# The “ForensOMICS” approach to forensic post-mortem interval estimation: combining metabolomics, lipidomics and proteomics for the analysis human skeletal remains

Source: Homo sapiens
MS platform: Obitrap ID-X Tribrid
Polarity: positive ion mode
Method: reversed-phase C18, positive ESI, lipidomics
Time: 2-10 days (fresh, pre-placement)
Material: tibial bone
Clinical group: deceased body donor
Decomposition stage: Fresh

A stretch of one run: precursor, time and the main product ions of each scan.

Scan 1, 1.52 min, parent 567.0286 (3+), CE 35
173.4609 (999), 177.1122 (691), 221.1386 (462), 199.1252 (211), 155.0991 (150), 251.6655 (134), 265.1643 (133), 175.0968 (112), 309.1897 (110), 696.4389 (108), 283.1761 (106), 243.1515 (101), 353.2170 (101), 761.8037 (87), 659.5748 (75), 467.0775 (68), 723.4401 (68), 740.4610 (68), 678.9156 (68), 591.3599 (67), 515.8063 (67), 580.0606 (64)

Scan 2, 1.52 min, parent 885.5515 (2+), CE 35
173.4578 (999), 177.1120 (593), 147.3572 (414), 885.5582 (341), 147.3759 (336), 173.4669 (320), 147.3656 (272), 147.3463 (262), 147.3362 (246), 221.1386 (241), 1398.9226 (216), 517.4420 (205), 998.9258 (203), 594.3359 (200), 329.2703 (196), 793.9305 (195), 245.3532 (191), 147.3852 (189), 735.4577 (187), 795.9888 (187), 494.2505 (184), 281.1902 (174)

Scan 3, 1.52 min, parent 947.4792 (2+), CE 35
947.4814 (999), 173.4626 (934), 171.0762 (98), 890.4937 (85), 226.1188 (76), 784.3787 (70), 523.2828 (70), 1049.5532 (61), 155.0817 (58), 767.1844 (58), 1877.3075 (58), 712.9665 (57), 169.1337 (56), 268.1301 (54), 207.3551 (54), 270.0786 (51), 305.1675 (49), 229.8746 (47), 190.1317 (46), 190.0221 (44), 166.5418 (43), 168.4918 (41)

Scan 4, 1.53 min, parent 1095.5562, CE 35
1095.5537 (999), 155.0815 (232), 171.0764 (210), 283.1401 (168), 1083.5635 (159), 143.0813 (155), 507.2219 (150), 433.7319 (143), 285.1559 (141), 575.8945 (137), 867.6253 (131), 186.0743 (123), 915.0779 (123), 326.8734 (122), 214.1098 (118)

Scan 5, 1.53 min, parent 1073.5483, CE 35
1073.5428 (999), 171.0761 (187), 751.0925 (143), 1037.9395 (138), 155.0815 (129), 143.0817 (126), 239.2574 (125), 269.1817 (116), 399.1725 (114), 678.8196 (114), 732.3632 (109), 273.8831 (107), 702.0756 (106), 269.1637 (102), 313.1862 (99), 127.0865 (96), 115.0866 (93), 147.8922 (86), 120.0809 (82), 136.0629 (68), 102.9481 (67)

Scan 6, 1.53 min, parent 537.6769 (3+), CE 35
177.1122 (999), 173.4577 (746), 221.1385 (722), 199.1254 (389), 283.1751 (261), 353.2170 (208), 155.0989 (205), 309.1909 (162), 740.4666 (154), 173.4668 (139), 243.1525 (138), 521.1827 (128), 475.5257 (125), 1134.2078 (116), 1374.6873 (115), 439.6145 (114), 1122.2251 (113), 626.2831 (112), 348.4863 (111), 175.0965 (109), 134.0894 (109), 314.8672 (108)

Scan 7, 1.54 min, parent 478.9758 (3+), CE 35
133.0859 (999), 173.4627 (762), 177.1123 (713), 221.1386 (428), 199.1255 (302), 155.0991 (216), 173.4546 (192), 173.4689 (173), 265.1643 (123), 173.4479 (99), 124.0805 (97), 696.4363 (97), 309.1921 (89), 548.2615 (82), 175.0970 (82), 336.2458 (81), 146.0936 (80), 219.8953 (77), 220.4146 (76), 635.3904 (71), 223.4640 (70), 390.7716 (69)

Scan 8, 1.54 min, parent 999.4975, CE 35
999.5098 (999), 155.0815 (260), 171.0764 (255), 226.1193 (216), 127.0869 (195), 523.8615 (178), 457.9796 (175), 242.1503 (171), 285.1561 (170), 129.1023 (168), 143.0810 (148), 180.1002 (140), 207.9484 (133), 324.2916 (129), 343.0435 (127), 160.9653 (126), 139.1302 (120), 123.8481 (107), 138.1660 (106), 140.8260 (101), 126.9331 (95), 118.1217 (82)

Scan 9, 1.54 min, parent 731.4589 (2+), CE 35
133.0858 (999), 173.4570 (436), 177.1122 (405), 221.1383 (222), 173.4663 (213), 199.1254 (124), 131.0703 (86), 723.4447 (83), 547.3320 (77), 175.0965 (74), 960.5914 (74), 283.1752 (71), 327.2017 (69), 155.0991 (68), 229.6517 (68), 961.5928 (61), 207.6384 (61), 397.2434 (59), 309.1912 (56), 264.7160 (55), 1136.6976 (55), 441.2695 (54)

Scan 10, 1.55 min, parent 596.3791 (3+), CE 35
173.4586 (999), 177.1122 (443), 221.1385 (277), 199.1253 (133), 243.1520 (115), 155.0989 (111), 579.4828 (90), 265.1648 (85), 1084.2991 (76), 270.8408 (75), 353.2168 (64), 1290.1096 (63), 381.6866 (62), 169.1333 (59), 309.1895 (57), 175.0961 (57), 216.7072 (56), 222.1422 (52), 229.6521 (51), 243.6533 (50), 218.1276 (48), 182.8598 (47)

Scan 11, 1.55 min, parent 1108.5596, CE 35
171.0760 (999), 557.1588 (718), 1100.0424 (702), 127.0865 (670), 697.3233 (631), 1076.0283 (617), 884.5151 (591), 155.0816 (584), 1037.5277 (577), 226.1188 (572), 966.9769 (568), 549.5700 (546), 376.9879 (542), 503.6793 (524), 306.1913 (518), 333.0507 (501), 322.1634 (500), 566.7129 (496), 452.2606 (492), 195.9111 (448), 125.9522 (401), 127.8933 (384)

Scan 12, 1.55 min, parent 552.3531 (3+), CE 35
173.4591 (999), 177.1122 (646), 221.1384 (495), 199.1254 (288), 535.4575 (207), 221.6407 (155), 289.8920 (130), 283.1754 (129), 696.7991 (121), 630.3776 (119), 600.3233 (117), 364.2367 (116), 515.9261 (115), 1286.8496 (114), 310.3997 (113), 304.5182 (108), 265.1650 (105), 263.4324 (104), 243.1514 (96), 191.1225 (95), 168.5417 (93), 340.0749 (93)

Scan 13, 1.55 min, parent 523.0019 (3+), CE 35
133.0858 (999), 173.4606 (695), 221.1385 (586), 177.1122 (514), 199.1252 (182), 283.1740 (131), 155.0986 (118), 784.4981 (100), 243.1525 (97), 945.7833 (95), 1015.8824 (95), 679.4170 (89), 146.0934 (87), 517.7468 (83), 207.3077 (78), 347.6038 (77), 198.5415 (77), 230.2282 (76), 220.2778 (75), 161.3784 (73), 150.3448 (72), 131.0703 (68)

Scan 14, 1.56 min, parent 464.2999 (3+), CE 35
133.0859 (999), 173.4599 (868), 177.1122 (403), 221.1382 (241), 199.1256 (194), 447.4049 (155), 155.0989 (118), 124.0810 (113), 283.1758 (100), 896.6915 (98), 195.1222 (97), 940.1735 (84), 797.3147 (83), 834.6424 (83), 309.1905 (79), 408.8326 (75), 189.5221 (70), 205.7572 (67), 131.0700 (64), 195.5481 (61), 147.9101 (58), 155.7513 (54)

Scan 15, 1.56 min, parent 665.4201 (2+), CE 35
133.0858 (999), 173.4652 (565), 173.4555 (463), 177.1123 (374), 221.1383 (249), 134.0894 (161), 199.1251 (152), 117.0910 (122), 873.5371 (105), 171.0763 (100), 574.3049 (100), 1102.7823 (98), 330.9467 (97), 1298.3259 (97), 731.3913 (94), 244.9695 (94), 654.6573 (90), 800.1055 (86), 271.4700 (85), 961.5971 (85), 138.4896 (83), 561.1272 (83)

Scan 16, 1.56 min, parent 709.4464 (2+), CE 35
173.4599 (999), 133.0858 (489), 177.1121 (149), 221.1389 (141), 678.3506 (107), 293.2005 (93), 719.6158 (90), 391.4298 (81), 354.4633 (79), 1138.7117 (77), 133.0908 (77), 808.6158 (71), 521.9232 (70), 617.5188 (69), 278.6628 (68), 237.1346 (68), 243.1516 (66), 398.8829 (65), 127.0863 (65), 196.0174 (63), 155.0295 (62), 162.1471 (61)

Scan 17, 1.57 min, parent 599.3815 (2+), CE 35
133.0859 (999), 173.4632 (686), 177.1123 (388), 415.2552 (282), 221.1386 (187), 199.1257 (131), 173.4538 (117), 583.4418 (113), 784.4877 (88), 327.2016 (87), 243.1522 (79), 960.5986 (71), 175.0968 (63), 283.1748 (61), 219.1232 (53), 1177.5706 (53), 899.5458 (52), 300.4488 (51), 371.2269 (51), 178.1155 (49), 131.0700 (48), 591.8848 (47)

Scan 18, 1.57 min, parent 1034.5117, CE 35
171.0764 (999), 127.0866 (711), 155.0816 (637), 226.1190 (600), 900.2693 (594), 348.7123 (587), 815.7874 (564), 169.0973 (551), 319.0306 (542), 115.0866 (537), 185.2101 (536), 567.2047 (523), 476.2084 (465), 184.9955 (458), 274.7047 (442), 176.0900 (439), 173.8413 (428), 140.0078 (427), 158.8522 (420), 213.1538 (397), 142.0490 (360), 120.0808 (350)

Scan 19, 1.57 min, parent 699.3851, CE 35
86.0606 (999), 129.1029 (771), 127.0871 (730), 128.0712 (594), 226.1202 (574), 133.0867 (554), 143.0826 (516), 155.0822 (484), 171.0777 (422), 86.0970 (411), 218.2656 (405), 314.7190 (398), 295.6805 (385), 169.1343 (371), 160.8357 (359), 161.0930 (327), 203.0966 (322), 167.1402 (316), 144.9442 (310)

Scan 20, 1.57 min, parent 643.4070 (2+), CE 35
133.0858 (999), 177.1122 (484), 173.4567 (306), 221.1385 (214), 173.4661 (184), 459.2813 (129), 169.1343 (88), 1049.6483 (86), 1004.6238 (85), 353.2181 (81), 627.4676 (72), 127.0866 (71), 283.1748 (71), 987.5977 (63), 131.0701 (62), 175.0963 (61), 1136.6952 (59), 155.0817 (57), 899.5446 (57), 1092.6654 (56), 309.1911 (54), 171.0768 (54)

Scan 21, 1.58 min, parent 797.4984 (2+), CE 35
173.4598 (999), 133.0859 (463), 177.1121 (226), 155.0813 (135), 1514.4830 (131), 885.3087 (120), 199.1258 (116), 878.2159 (109), 879.6611 (104), 224.1042 (103), 226.1192 (100), 193.6778 (100), 175.0961 (98), 269.0882 (95), 225.5841 (94), 248.5463 (92), 466.0598 (87), 214.1137 (86), 193.0607 (86), 260.3182 (85), 171.0759 (82), 207.0515 (81)

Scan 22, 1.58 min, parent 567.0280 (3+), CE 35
173.4602 (999), 177.1121 (748), 199.1253 (362), 221.1386 (348), 935.5099 (164), 175.0968 (163), 155.0991 (158), 265.1638 (156), 1318.8542 (151), 936.5007 (128), 243.1520 (125), 309.1909 (124), 558.2815 (122), 871.1501 (118), 197.1293 (117), 251.1016 (116), 169.1331 (116), 207.6383 (114), 364.3099 (114), 537.4424 (113), 518.0770 (113), 350.1261 (110)

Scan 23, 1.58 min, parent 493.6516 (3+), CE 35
133.0858 (999), 177.1121 (558), 173.4648 (320), 221.1384 (267), 147.3595 (204), 173.4554 (185), 199.1254 (172), 696.4348 (108), 243.1516 (99), 265.1637 (98), 147.3798 (96), 147.3487 (93), 131.0703 (87), 147.3387 (85), 147.3694 (83), 283.1761 (81), 1331.8920 (77), 278.5107 (69), 568.1045 (68), 556.2200 (67), 597.3250 (67), 412.4149 (67)

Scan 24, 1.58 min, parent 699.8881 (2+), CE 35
173.4568 (999), 173.4668 (435), 129.1022 (303), 171.0765 (298), 127.0864 (280), 341.1826 (229), 155.0818 (206), 169.1336 (204), 242.1138 (183), 128.0705 (166), 1269.6460 (159), 490.6410 (157), 226.1186 (156), 226.1549 (154), 561.7361 (153), 690.8604 (146), 682.3645 (144), 891.5122 (142), 691.3524 (138), 253.2628 (135), 1045.5575 (134), 314.3933 (132)

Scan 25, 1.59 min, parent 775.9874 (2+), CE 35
173.4608 (999), 133.0859 (921), 177.1122 (427), 221.1385 (159), 199.1251 (117), 171.0769 (116), 767.4756 (115), 1138.5706 (115), 1151.3423 (110), 353.2180 (105), 221.6395 (95), 201.3833 (90), 535.2505 (85), 175.0966 (85), 414.0785 (82), 320.0260 (81), 329.6034 (77), 240.7240 (76), 176.1364 (74), 155.0815 (72), 244.3076 (71), 203.5883 (69)

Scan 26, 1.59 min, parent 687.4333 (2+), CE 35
133.0859 (999), 177.1123 (420), 173.4650 (231), 221.1383 (228), 173.4557 (206), 147.3626 (170), 243.1517 (143), 147.3531 (114), 127.0864 (111), 147.3727 (93), 254.1520 (83), 503.3056 (82), 131.0702 (81), 254.1139 (78), 283.1758 (75), 983.0441 (73), 481.4615 (73), 554.3414 (73), 147.3431 (72), 1048.6541 (72), 147.3918 (71), 309.1919 (70)

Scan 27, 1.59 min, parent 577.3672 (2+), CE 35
133.0858 (999), 173.4631 (667), 177.1122 (400), 221.1385 (262), 199.1249 (160), 872.5429 (116), 155.0814 (110), 229.6516 (109), 371.2282 (104), 207.6388 (99), 124.0804 (95), 696.4393 (95), 868.8456 (89), 283.1764 (89), 422.1642 (83), 175.0965 (82), 680.5911 (79), 221.9330 (78), 120.0807 (78), 243.1513 (77), 108.3458 (62), 128.9733 (59)

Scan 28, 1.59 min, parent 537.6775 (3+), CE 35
173.4593 (999), 177.1122 (816), 221.1387 (485), 296.1241 (223), 367.1622 (214), 155.0989 (197), 199.1257 (190), 339.2033 (161), 227.1390 (149), 424.1852 (149), 183.0767 (142), 169.0971 (131), 226.1186 (128), 283.1758 (127), 431.0129 (120), 635.3856 (117), 705.5097 (115), 254.1128 (112), 399.3439 (112), 199.8454 (110), 285.1561 (107), 696.4365 (106)

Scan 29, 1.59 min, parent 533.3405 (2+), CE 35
173.4609 (999), 133.0858 (942), 177.1120 (426), 221.1383 (202), 199.1253 (130), 517.2867 (129), 243.1514 (112), 134.0893 (99), 103.0388 (97), 155.0989 (95), 283.1750 (89), 828.5165 (85), 258.8185 (79), 567.7000 (78), 516.3167 (77), 327.2010 (73), 218.4147 (68), 197.3274 (62), 153.7754 (62), 124.0804 (60), 187.1263 (59), 128.5580 (58)

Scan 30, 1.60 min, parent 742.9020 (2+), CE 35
742.8982 (999), 226.1188 (258), 173.4561 (256), 127.0864 (248), 173.4658 (230), 129.1021 (166), 155.0814 (147), 169.1333 (137), 171.0764 (129), 451.2314 (121), 579.7731 (108), 733.8724 (102), 169.0975 (99), 268.1285 (88), 838.4528 (87), 1243.6080 (87), 177.1119 (82), 382.1737 (82), 692.4655 (78), 1034.5791 (77), 1457.6058 (77), 1131.6429 (76)

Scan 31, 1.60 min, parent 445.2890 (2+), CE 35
133.0858 (999), 173.4647 (739), 177.1122 (541), 147.3605 (515), 173.4551 (460), 221.1386 (359), 147.3506 (287), 147.3713 (236), 147.3407 (218), 635.3897 (216), 199.1251 (203), 503.3080 (202), 395.0095 (167), 587.3401 (166), 176.5799 (165), 133.9437 (155), 133.4454 (148), 177.4542 (132), 147.3818 (130), 161.3201 (128), 136.0385 (124), 145.0218 (121)

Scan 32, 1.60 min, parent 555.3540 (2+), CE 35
133.0858 (999), 173.4646 (832), 173.4554 (534), 177.1122 (518), 221.1387 (259), 155.0815 (201), 127.0865 (167), 327.2016 (144), 549.8940 (141), 254.1142 (137), 129.1022 (134), 1035.6530 (125), 353.2169 (125), 226.1196 (124), 242.1125 (123), 155.0986 (123), 960.6054 (121), 141.1022 (120), 175.0970 (117), 296.1240 (114), 168.2068 (112), 196.8306 (110)

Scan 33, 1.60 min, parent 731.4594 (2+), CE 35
133.0859 (999), 547.3327 (569), 177.1122 (436), 173.4654 (391), 715.5191 (375), 173.4558 (348), 221.1386 (184), 129.1022 (183), 226.1186 (166), 268.1293 (154), 171.0766 (152), 127.0865 (129), 353.2168 (102), 131.0703 (100), 1137.7086 (99), 155.0815 (96), 169.1331 (83), 283.1397 (82), 242.1504 (81), 693.3613 (80), 868.3304 (80), 283.1739 (80)

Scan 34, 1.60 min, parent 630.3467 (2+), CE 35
173.4624 (999), 630.3426 (614), 169.1339 (195), 226.1187 (193), 155.0815 (153), 127.0865 (148), 254.1504 (137), 414.9377 (86), 1103.2555 (84), 273.5393 (84), 1026.6901 (81), 199.6038 (80), 403.8538 (78), 422.2404 (75), 171.9263 (74), 198.3538 (72), 191.9376 (71), 120.1365 (66), 224.1931 (65), 153.2822 (64), 127.4212 (56), 118.9711 (53)

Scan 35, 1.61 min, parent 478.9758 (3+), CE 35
173.4622 (999), 133.0858 (534), 177.1121 (476), 221.1383 (227), 461.2852 (161), 199.1256 (123), 254.1136 (107), 679.4113 (105), 377.2212 (99), 381.6927 (85), 473.0511 (84), 209.0916 (82), 703.1370 (81), 171.0758 (77), 466.0873 (76), 277.0987 (76), 764.0714 (74), 747.9694 (74), 124.0805 (73), 242.1133 (72), 269.1300 (71), 182.6205 (69)

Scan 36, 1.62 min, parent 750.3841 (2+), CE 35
173.4594 (999), 147.3565 (370), 226.1190 (282), 155.0818 (253), 326.1349 (244), 268.1300 (226), 297.1930 (222), 147.3666 (207), 147.3767 (186), 147.3458 (186), 629.2642 (175), 1335.9824 (166), 1451.0892 (156), 1243.2291 (154), 933.3516 (151), 307.3455 (149), 147.3365 (145), 961.2109 (144), 716.3094 (142), 522.2175 (142), 570.6447 (141), 733.3757 (139)

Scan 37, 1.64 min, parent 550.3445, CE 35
89.0597 (999), 254.1138 (918), 133.0860 (904), 129.1022 (732), 351.1669 (617), 226.1190 (567), 197.0923 (553), 422.2043 (546), 127.0866 (532), 297.1921 (507), 550.3369 (500), 121.0647 (447), 479.2242 (373), 155.0817 (364), 169.0972 (340), 136.0759 (317), 177.1122 (283), 533.3187 (262), 481.2413 (245), 354.2141 (224), 200.1393 (200), 532.2906 (195)

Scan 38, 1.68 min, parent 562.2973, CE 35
562.2975 (999), 127.0861 (137), 231.0345 (136), 376.0871 (120), 77.9635 (120), 87.0442 (114), 100.8509 (114), 474.8960 (113), 131.8449 (108), 329.9473 (102)

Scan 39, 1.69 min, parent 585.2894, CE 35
585.2872 (999), 86.0963 (58), 128.0706 (56), 133.0858 (55), 129.1021 (48), 89.0595 (37), 516.2195 (35), 86.0601 (32), 127.0866 (32), 155.0813 (29), 521.2833 (28), 226.1183 (27), 371.2286 (26), 171.0760 (25), 372.2331 (24), 284.1609 (23), 193.0062 (23), 222.1720 (22), 165.1116 (21), 86.1042 (20), 256.1300 (20)

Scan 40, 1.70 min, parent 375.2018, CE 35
375.2019 (999), 70.0651 (122), 129.1024 (96), 120.0807 (95), 262.1155 (88), 151.0845 (79), 357.1921 (67), 72.0807 (56), 166.0867 (53), 368.7502 (50), 278.1116 (50), 138.8758 (48)

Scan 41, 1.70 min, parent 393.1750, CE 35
393.1805 (999), 70.0651 (312), 329.1590 (287), 349.1851 (164), 78.9613 (135), 304.1320 (124), 280.1630 (121), 331.0201 (110), 171.9005 (108), 355.3152 (108), 115.0750 (108), 359.3202 (107), 138.9920 (107), 156.1603 (103), 355.4366 (98)

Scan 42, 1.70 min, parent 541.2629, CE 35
541.2617 (999), 86.0964 (111), 129.1024 (91), 160.1077 (81), 89.0598 (67), 242.1499 (65), 155.0819 (58), 133.0859 (56), 128.0706 (54), 130.0975 (48), 102.1026 (47), 72.0807 (46), 327.2020 (43), 104.9044 (38), 282.0466 (37), 225.1222 (37), 298.0753 (36), 440.0983 (34), 90.9935 (34), 72.9550 (34), 190.1826 (33), 93.0230 (32)

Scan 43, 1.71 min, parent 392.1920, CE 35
392.1929 (999), 70.0651 (92), 86.0601 (67), 374.1818 (64), 120.0808 (45), 222.1219 (41), 293.1598 (37), 112.0867 (32), 72.0808 (32), 385.4282 (31), 273.7269 (31), 253.2441 (30), 111.9429 (30)

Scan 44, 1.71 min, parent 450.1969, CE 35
70.0651 (999), 120.0808 (408), 386.1814 (403), 127.0864 (388), 307.8474 (309), 327.3724 (275), 84.0865 (253)

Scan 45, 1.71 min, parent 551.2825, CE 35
128.0708 (999), 127.0867 (972), 89.0597 (900), 155.0816 (687), 171.0761 (681), 253.1183 (661), 423.2230 (619), 248.2144 (608), 129.1025 (587), 109.1236 (574), 105.9447 (512)

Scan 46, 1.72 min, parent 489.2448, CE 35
70.0650 (999), 128.0706 (852), 129.1023 (791), 89.0597 (745), 177.1127 (396), 388.8771 (380), 218.9890 (372), 133.0861 (369), 391.1760 (358), 86.0601 (339), 472.2240 (316), 314.0143 (315), 191.8918 (305), 201.0872 (305), 197.8225 (297), 275.0616 (285)

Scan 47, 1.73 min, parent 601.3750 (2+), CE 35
133.0858 (999), 121.0646 (522), 173.4649 (411), 177.1122 (407), 221.1386 (256), 269.1537 (248), 173.4558 (211), 147.3552 (187), 147.3640 (183), 1080.6492 (178), 199.1256 (168), 225.1275 (167), 147.0809 (132), 964.5763 (131), 165.0911 (124), 147.3445 (124), 131.0854 (120), 313.1803 (119), 147.3743 (109), 872.5420 (106), 740.4600 (100), 276.6161 (97)

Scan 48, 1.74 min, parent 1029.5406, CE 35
1029.5397 (999), 826.4078 (18), 919.3430 (16), 896.7512 (15), 142.8217 (12), 118.0189 (10)

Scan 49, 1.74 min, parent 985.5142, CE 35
985.5132 (999), 751.4039 (16), 527.3845 (15), 368.4407 (14), 849.2269 (14), 302.0091 (13), 380.9456 (13), 612.0516 (13), 160.0855 (11)

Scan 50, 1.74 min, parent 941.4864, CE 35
941.4875 (999), 893.3064 (16), 565.2990 (14), 935.7529 (14), 251.8063 (11), 240.0013 (11), 503.3473 (11), 445.0876 (10), 123.1345 (9), 124.8538 (7), 101.9224 (6)

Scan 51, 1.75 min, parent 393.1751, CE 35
393.1789 (999), 70.0650 (650), 329.1595 (221), 103.9913 (219), 240.7996 (204), 169.1331 (200), 163.9375 (198), 252.9718 (187), 374.2379 (184), 212.1746 (179)

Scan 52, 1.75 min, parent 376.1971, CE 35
376.1975 (999), 120.0807 (91), 70.0651 (87), 277.1278 (68), 121.0648 (47), 240.0041 (47), 300.0078 (41), 142.0423 (35), 111.0524 (33)

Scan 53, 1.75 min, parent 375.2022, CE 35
375.2021 (999), 70.0651 (138), 129.1025 (115), 86.0965 (85), 151.0840 (65), 106.0070 (55), 303.3091 (48)

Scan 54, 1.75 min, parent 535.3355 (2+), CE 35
105.0698 (999), 133.0859 (424), 173.4613 (402), 121.0647 (347), 948.5743 (267), 147.3560 (175), 269.1537 (170), 177.1122 (145), 199.1260 (101), 147.3462 (93), 221.1385 (90), 225.1271 (84), 147.0804 (83), 147.3662 (81), 131.0855 (79), 792.6454 (69), 767.4689 (66), 949.5755 (64), 209.1172 (63), 149.0961 (59), 679.4098 (58), 165.0910 (57)

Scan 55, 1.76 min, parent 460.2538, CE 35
460.2531 (999), 105.0698 (712), 70.0651 (637), 129.1020 (631), 200.1398 (551), 253.7242 (369), 86.0963 (368), 89.0594 (362), 305.2889 (361), 135.0570 (322), 225.1749 (312), 86.0601 (291)

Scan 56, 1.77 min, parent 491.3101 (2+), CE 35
105.0698 (999), 860.5207 (305), 121.0647 (293), 133.0858 (275), 173.4569 (169), 165.0908 (91), 173.4665 (90), 843.4932 (88), 177.1121 (78), 269.1535 (76), 861.5223 (72), 225.1274 (63), 131.0855 (61), 147.0807 (55), 106.0731 (53)

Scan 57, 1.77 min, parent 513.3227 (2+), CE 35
105.0697 (999), 133.0858 (451), 173.4620 (406), 121.0646 (338), 904.5470 (319), 177.1122 (239), 225.1274 (95), 269.1520 (91), 328.2062 (85), 147.0805 (81), 165.0909 (69), 905.5463 (60), 327.2010 (56), 594.2732 (55), 283.1748 (52), 366.7621 (49), 199.1255 (48), 475.3887 (47), 482.0553 (46), 559.5240 (45), 209.1173 (45), 496.3933 (44)

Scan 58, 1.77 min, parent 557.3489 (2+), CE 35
105.0698 (999), 133.0858 (683), 992.5999 (429), 121.0647 (364), 177.1123 (354), 173.4569 (304), 269.1534 (187), 221.1384 (165), 173.4663 (142), 165.0912 (123), 372.2313 (123), 147.0804 (114), 225.1269 (109), 199.1251 (99), 209.1181 (95), 371.2289 (84), 313.1794 (72), 239.1501 (70), 652.4095 (67), 825.9701 (65), 832.4982 (64), 656.3419 (64)

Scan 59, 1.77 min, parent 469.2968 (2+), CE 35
105.0698 (999), 816.4970 (301), 121.0647 (296), 133.0859 (289), 173.4645 (217), 177.1122 (120), 173.4551 (117), 165.0910 (82), 269.1531 (82), 147.0804 (81), 452.3676 (77), 131.0854 (63), 283.1753 (63), 284.1789 (60), 221.1385 (51), 799.4728 (40)

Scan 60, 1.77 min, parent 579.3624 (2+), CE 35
173.4639 (999), 133.0858 (843), 121.0646 (522), 177.1123 (447), 1036.6263 (423), 173.4548 (301), 269.1537 (252), 221.1393 (162), 225.1278 (143), 165.0911 (128), 767.4656 (126), 737.5928 (107), 321.4733 (103), 147.0806 (102), 576.2583 (101), 876.5298 (99), 228.2289 (98), 175.0973 (91), 459.5299 (91), 343.8673 (90), 185.3559 (82), 168.0406 (77)

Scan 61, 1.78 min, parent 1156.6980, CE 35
225.1273 (999), 133.0858 (644), 1156.7013 (595), 373.2154 (312), 147.0806 (302), 441.8851 (284), 405.2527 (274), 172.0205 (265), 191.9605 (239), 174.0943 (226), 244.8024 (226), 110.9889 (210)

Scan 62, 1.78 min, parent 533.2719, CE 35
533.2687 (999), 89.0597 (650), 133.0858 (414), 112.1184 (204), 319.3607 (196), 212.2033 (186)

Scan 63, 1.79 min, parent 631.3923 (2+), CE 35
1140.6876 (999), 173.4588 (912), 133.0858 (524), 225.1272 (498), 177.1121 (269), 147.0806 (225), 1141.6920 (168), 221.1376 (143), 373.2168 (142), 269.1537 (132), 131.0853 (125), 822.7519 (110), 1036.6249 (110), 998.1242 (92), 561.4327 (91), 149.0962 (91), 391.1706 (89), 325.0440 (89), 1121.7008 (89), 294.8877 (88), 503.0143 (88), 161.1626 (81)
